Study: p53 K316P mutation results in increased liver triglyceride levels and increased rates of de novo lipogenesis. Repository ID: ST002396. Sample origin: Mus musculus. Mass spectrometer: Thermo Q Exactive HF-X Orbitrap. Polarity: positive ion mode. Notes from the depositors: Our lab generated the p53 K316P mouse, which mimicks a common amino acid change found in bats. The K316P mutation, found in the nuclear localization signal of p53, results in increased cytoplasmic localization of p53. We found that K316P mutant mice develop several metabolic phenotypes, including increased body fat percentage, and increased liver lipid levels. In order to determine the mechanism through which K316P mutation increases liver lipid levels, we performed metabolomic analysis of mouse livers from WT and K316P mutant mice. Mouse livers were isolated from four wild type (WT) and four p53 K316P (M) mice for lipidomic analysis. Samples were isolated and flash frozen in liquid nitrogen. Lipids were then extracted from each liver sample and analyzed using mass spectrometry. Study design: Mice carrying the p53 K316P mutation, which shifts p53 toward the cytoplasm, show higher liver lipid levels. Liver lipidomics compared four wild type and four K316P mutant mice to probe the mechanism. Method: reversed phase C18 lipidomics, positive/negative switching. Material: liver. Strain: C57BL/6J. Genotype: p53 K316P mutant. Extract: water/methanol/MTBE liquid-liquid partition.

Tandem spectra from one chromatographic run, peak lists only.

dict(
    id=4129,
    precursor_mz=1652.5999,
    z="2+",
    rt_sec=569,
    mz_array=[383.1672,478.3293,479.3333,494.2333,504.3449,550.3299,551.3328,623.5045,645.4864,728.2416,769.4771,820.5861,846.5333,860.4886,1236.3110,1236.8103,1237.3070,1248.8492,1249.3149,1249.8177,1250.3197,1652.5953],
    intensity_array=[74,389,85,61,161,999,264,118,97,84,59,105,73,112,191,229,95,80,614,666,241,695]
)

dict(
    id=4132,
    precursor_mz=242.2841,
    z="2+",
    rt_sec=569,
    mz_array=[142.1593,184.2067,186.2218,242.2845],
    intensity_array=[30,8,20,999]
)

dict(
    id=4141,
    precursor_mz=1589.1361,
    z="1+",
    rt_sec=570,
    mz_array=[125.0002,184.0734,185.0769],
    intensity_array=[49,999,59]
)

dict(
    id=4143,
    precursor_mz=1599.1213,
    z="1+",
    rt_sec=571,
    mz_array=[125.0001,184.0734,185.0770,198.0895,550.3312,806.5666,807.5765],
    intensity_array=[54,999,48,24,27,28,29]
)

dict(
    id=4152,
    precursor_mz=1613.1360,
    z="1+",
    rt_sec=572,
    mz_array=[125.0001,184.0735,185.0769,806.5697,807.5697],
    intensity_array=[48,999,53,49,35]
)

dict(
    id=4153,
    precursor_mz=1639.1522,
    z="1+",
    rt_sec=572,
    mz_array=[125.0001,184.0735,185.0771,198.0891],
    intensity_array=[53,999,54,22]
)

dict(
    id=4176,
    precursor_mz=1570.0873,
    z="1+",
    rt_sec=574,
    mz_array=[125.0003,184.0737,806.5702],
    intensity_array=[43,999,79]
)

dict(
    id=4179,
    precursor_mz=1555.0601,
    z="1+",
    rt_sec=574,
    mz_array=[107.0860,109.1021,117.0706,119.0856,121.1015,123.1172,129.0701,131.0861,133.1015,135.1171,145.1012,159.1172,184.0736,201.1639,239.2390,313.2743,339.2894,354.2801,623.5048,624.5080,649.5203,650.5233],
    intensity_array=[75,89,86,82,58,53,45,87,51,41,72,36,135,37,37,48,53,49,970,767,999,843]
)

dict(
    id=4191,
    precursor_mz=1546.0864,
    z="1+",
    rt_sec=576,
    mz_array=[125.0000,184.0734,782.5684],
    intensity_array=[43,999,70]
)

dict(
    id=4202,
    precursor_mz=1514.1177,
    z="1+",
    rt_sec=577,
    mz_array=[125.0002,184.0735,732.5541,782.5692],
    intensity_array=[35,999,44,48]
)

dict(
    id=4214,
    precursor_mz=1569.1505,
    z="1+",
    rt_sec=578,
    mz_array=[125.0000,184.0734,185.0768,186.0778,187.0811,621.4852,622.4893,784.5764,785.5784],
    intensity_array=[56,999,250,153,22,29,22,32,28]
)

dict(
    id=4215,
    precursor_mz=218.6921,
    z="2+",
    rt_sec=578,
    mz_array=[52.8916,55.4687,60.9975,77.0227,114.8457,124.0384,124.2582,150.4437,169.4552,190.6761,191.6701],
    intensity_array=[383,393,999,435,423,433,436,415,452,531,520]
)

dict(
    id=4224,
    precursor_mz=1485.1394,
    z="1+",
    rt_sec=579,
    mz_array=[125.0000,184.0734,782.5684],
    intensity_array=[40,999,35]
)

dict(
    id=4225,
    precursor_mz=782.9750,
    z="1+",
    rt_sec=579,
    mz_array=[86.0970,125.0000,184.0734],
    intensity_array=[85,40,999]
)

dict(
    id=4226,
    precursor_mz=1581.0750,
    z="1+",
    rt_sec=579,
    mz_array=[109.1017,117.0701,119.0855,121.1013,123.1170,131.0855,133.1009,135.1173,143.0854,145.1016,149.1328,159.1169,184.0734,185.0762,265.2525,302.1541,308.2931,339.2892,354.2814,649.5193,650.5225],
    intensity_array=[39,49,39,55,21,60,28,36,28,33,27,24,254,31,38,28,22,63,36,999,829]
)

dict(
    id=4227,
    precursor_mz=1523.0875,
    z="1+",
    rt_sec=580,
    mz_array=[125.0001,184.0734,185.0768,215.2894,732.5522],
    intensity_array=[41,999,59,27,20]
)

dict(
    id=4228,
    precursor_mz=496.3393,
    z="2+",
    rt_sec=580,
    mz_array=[60.0815,86.0970,104.1074,125.0001,184.0734,215.2801,313.2737,478.3288,496.3397],
    intensity_array=[31,98,692,25,999,21,40,84,169]
)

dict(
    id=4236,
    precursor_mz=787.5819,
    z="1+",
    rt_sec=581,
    mz_array=[60.0813,60.9887,86.0970,87.1001,120.9665,125.0003,127.0040,164.0085,184.0734,185.0770,186.0779,187.0810,188.0831,302.2050,624.5042,646.4894],
    intensity_array=[32,28,137,43,55,62,36,68,999,496,581,179,58,21,24,123]
)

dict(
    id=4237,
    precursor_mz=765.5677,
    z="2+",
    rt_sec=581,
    mz_array=[55.0547,57.0706,67.0548,69.0705,71.0863,79.0548,81.0705,83.0862,85.1020,91.0549,93.0704,95.0860,105.0705,109.1018,117.0706,119.0860,131.0860,239.2367,302.2130,314.2780,623.5035,624.5070],
    intensity_array=[59,190,152,56,188,155,177,98,80,169,153,192,84,106,72,88,108,53,69,71,58,999]
)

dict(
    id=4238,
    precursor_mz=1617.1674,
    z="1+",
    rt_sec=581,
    mz_array=[125.0001,184.0734,185.0768,808.5848,809.5894],
    intensity_array=[47,999,54,35,31]
)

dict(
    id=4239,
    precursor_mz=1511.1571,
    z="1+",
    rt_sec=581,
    mz_array=[125.0001,184.0735,808.5863],
    intensity_array=[39,999,34]
)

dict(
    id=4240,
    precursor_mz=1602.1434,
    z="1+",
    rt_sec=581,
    mz_array=[125.0001,184.0735,782.5682,820.5863],
    intensity_array=[47,999,35,39]
)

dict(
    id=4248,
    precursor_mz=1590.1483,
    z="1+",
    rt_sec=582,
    mz_array=[125.0000,184.0734,782.5693,808.5849],
    intensity_array=[49,999,35,37]
)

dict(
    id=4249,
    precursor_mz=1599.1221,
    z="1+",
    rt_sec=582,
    mz_array=[125.0000,184.0734,185.0768,808.5825,809.5903],
    intensity_array=[49,999,56,33,38]
)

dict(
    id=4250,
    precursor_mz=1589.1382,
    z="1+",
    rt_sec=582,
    mz_array=[125.0000,184.0733,185.0768,782.5689,808.5848],
    intensity_array=[42,999,21,38,30]
)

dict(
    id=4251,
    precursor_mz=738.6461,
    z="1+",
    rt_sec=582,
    mz_array=[86.0969,125.0000,184.0734],
    intensity_array=[64,35,999]
)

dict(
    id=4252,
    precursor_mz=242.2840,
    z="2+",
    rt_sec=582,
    mz_array=[142.1591,184.2065,186.2215,242.2842],
    intensity_array=[29,9,17,999]
)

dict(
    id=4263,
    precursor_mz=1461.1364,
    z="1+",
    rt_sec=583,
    mz_array=[125.0001,184.0734,758.5698],
    intensity_array=[36,999,37]
)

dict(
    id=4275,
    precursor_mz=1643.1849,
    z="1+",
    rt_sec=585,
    mz_array=[125.0000,184.0733,185.0767,835.6038],
    intensity_array=[52,999,56,21]
)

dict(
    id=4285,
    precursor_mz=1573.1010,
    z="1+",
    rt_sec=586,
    mz_array=[125.0002,184.0733,185.0769,782.5644],
    intensity_array=[45,999,64,20]
)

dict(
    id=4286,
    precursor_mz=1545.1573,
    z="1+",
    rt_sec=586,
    mz_array=[125.0000,184.0733,185.0768,186.0778],
    intensity_array=[50,999,168,62]
)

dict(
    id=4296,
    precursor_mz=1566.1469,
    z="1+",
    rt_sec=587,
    mz_array=[125.0001,184.0734,758.5721,808.5816],
    intensity_array=[41,999,34,28]
)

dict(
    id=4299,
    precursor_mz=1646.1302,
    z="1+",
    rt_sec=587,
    mz_array=[125.0000,184.0733,185.0768,758.5689,759.5733],
    intensity_array=[53,999,58,41,35]
)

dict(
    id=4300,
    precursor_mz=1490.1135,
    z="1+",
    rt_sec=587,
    mz_array=[125.0000,184.0734,732.5527,758.5697],
    intensity_array=[37,999,44,42]
)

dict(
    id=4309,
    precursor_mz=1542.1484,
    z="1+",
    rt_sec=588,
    mz_array=[125.0002,184.0736,758.5696,784.5876],
    intensity_array=[39,999,43,35]
)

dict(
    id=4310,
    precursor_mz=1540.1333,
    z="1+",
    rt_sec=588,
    mz_array=[125.0002,184.0736,758.5700,782.5688],
    intensity_array=[38,999,44,43]
)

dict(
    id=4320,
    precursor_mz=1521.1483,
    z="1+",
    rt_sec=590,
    mz_array=[125.0000,184.0734,185.0769,186.0778,187.0815,760.5758,761.5778],
    intensity_array=[52,999,258,154,21,30,28]
)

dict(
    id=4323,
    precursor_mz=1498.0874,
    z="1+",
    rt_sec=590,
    mz_array=[125.0000,184.0733,758.5693],
    intensity_array=[38,999,78]
)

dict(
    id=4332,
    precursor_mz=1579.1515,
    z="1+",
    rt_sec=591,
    mz_array=[125.0001,184.0733,185.0769,758.5677,759.5701,821.5909],
    intensity_array=[48,999,54,26,21,24]
)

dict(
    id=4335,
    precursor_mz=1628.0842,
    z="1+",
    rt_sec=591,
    mz_array=[117.0697,119.0858,121.1011,123.1169,131.0858,133.1015,147.1173,157.1010,184.0729,203.1798,239.2374,269.2258,313.2734,314.2769,330.2776,367.2833,599.5032,600.5067],
    intensity_array=[27,87,36,26,30,61,20,21,55,87,48,35,590,161,44,24,999,748]
)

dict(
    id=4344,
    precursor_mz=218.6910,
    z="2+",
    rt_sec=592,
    mz_array=[60.9484,60.9958,60.9989,68.9958,93.9664,163.3203,186.2489,233.3493],
    intensity_array=[823,843,999,813,773,873,740,784]
)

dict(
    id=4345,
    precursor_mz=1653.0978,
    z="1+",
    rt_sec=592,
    mz_array=[119.0860,121.1016,131.0855,133.1012,135.1169,203.1802,265.2529,330.2798,339.2893,625.5190],
    intensity_array=[43,37,22,27,31,46,30,29,334,999]
)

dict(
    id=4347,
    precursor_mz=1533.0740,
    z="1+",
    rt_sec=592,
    mz_array=[107.0859,109.1014,117.0701,119.0856,121.1015,123.1172,131.0856,133.1012,135.1168,147.1174,157.1013,184.0731,203.1794,265.2523,330.2778,339.2893,340.2930,599.4995,625.5187,626.5226,651.5325,652.5359],
    intensity_array=[39,57,29,71,63,32,32,61,43,27,23,100,66,47,45,449,126,23,999,778,32,37]
)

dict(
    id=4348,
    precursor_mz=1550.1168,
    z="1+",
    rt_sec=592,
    mz_array=[125.0001,184.0734,784.5870],
    intensity_array=[45,999,54]
)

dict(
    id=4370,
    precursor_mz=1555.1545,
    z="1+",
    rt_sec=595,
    mz_array=[125.0000,184.0733,185.0768,758.5688,759.5751,797.5914],
    intensity_array=[45,999,57,24,23,23]
)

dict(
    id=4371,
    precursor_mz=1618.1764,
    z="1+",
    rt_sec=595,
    mz_array=[125.0000,184.0733,185.0768,808.5868],
    intensity_array=[42,999,30,21]
)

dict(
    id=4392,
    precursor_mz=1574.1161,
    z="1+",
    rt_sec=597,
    mz_array=[125.0000,184.0733,808.5852],
    intensity_array=[46,999,66]
)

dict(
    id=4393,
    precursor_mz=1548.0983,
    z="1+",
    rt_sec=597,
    mz_array=[124.9999,184.0734,185.0769,782.5652,808.5864],
    intensity_array=[49,999,31,23,43]
)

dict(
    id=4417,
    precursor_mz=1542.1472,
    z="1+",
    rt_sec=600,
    mz_array=[125.0002,184.0733,758.5716,784.5828],
    intensity_array=[36,999,44,39]
)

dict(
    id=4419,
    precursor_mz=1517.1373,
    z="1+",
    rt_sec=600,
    mz_array=[124.9999,184.0733,185.0768,758.5694,759.5728],
    intensity_array=[42,999,60,44,40]
)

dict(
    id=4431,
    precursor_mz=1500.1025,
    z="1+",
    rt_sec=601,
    mz_array=[125.0001,184.0736,784.5861],
    intensity_array=[36,999,83]
)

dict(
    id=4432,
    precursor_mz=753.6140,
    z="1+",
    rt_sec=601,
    mz_array=[86.0971,125.0000,184.0736],
    intensity_array=[62,21,999]
)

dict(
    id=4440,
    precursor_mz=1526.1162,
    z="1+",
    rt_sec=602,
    mz_array=[124.9999,184.0733,784.5852],
    intensity_array=[44,999,58]
)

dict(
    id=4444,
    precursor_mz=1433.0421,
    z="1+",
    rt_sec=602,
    mz_array=[109.1017,123.1173,239.2365,263.2379,575.5034,576.5068],
    intensity_array=[44,40,24,30,999,873]
)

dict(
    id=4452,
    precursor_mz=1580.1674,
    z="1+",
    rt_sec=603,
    mz_array=[125.0002,184.0736,784.5862,796.5877],
    intensity_array=[40,999,47,44]
)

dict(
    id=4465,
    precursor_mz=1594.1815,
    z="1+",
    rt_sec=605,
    mz_array=[125.0001,184.0736,784.5879,810.5989],
    intensity_array=[49,999,35,38]
)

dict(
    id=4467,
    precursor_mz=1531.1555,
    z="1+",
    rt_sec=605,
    mz_array=[125.0002,184.0736,185.0771,746.5718,784.5856],
    intensity_array=[40,999,64,22,20]
)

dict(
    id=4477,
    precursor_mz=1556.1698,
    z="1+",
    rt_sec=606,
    mz_array=[125.0002,184.0736,601.5172,602.5233,772.5824,784.5832],
    intensity_array=[40,999,32,49,32,33]
)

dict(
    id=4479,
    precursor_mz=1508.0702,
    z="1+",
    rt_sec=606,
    mz_array=[105.0708,107.0858,109.1014,119.0857,121.1014,123.1170,131.0853,133.1012,135.1168,147.1160,184.0738,263.2370,265.2533,328.2619,339.2898,341.3060,575.5038,601.5200,624.5056,625.5197,651.5326],
    intensity_array=[30,33,54,46,34,38,28,32,33,26,166,28,42,21,88,196,50,999,23,749,44]
)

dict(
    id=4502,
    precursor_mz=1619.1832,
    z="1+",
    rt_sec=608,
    mz_array=[125.0000,184.0733,185.0768],
    intensity_array=[46,999,51]
)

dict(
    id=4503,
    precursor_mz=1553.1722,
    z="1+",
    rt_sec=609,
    mz_array=[125.0000,184.0733,185.0769],
    intensity_array=[46,999,61]
)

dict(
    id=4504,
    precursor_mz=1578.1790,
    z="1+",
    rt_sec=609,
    mz_array=[125.0000,184.0733,185.0764,341.3050,625.5198,794.6057],
    intensity_array=[36,999,20,25,87,28]
)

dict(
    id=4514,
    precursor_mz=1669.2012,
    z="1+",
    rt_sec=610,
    mz_array=[125.0000,184.0733,185.0768,834.6010,835.6043],
    intensity_array=[44,999,51,46,46]
)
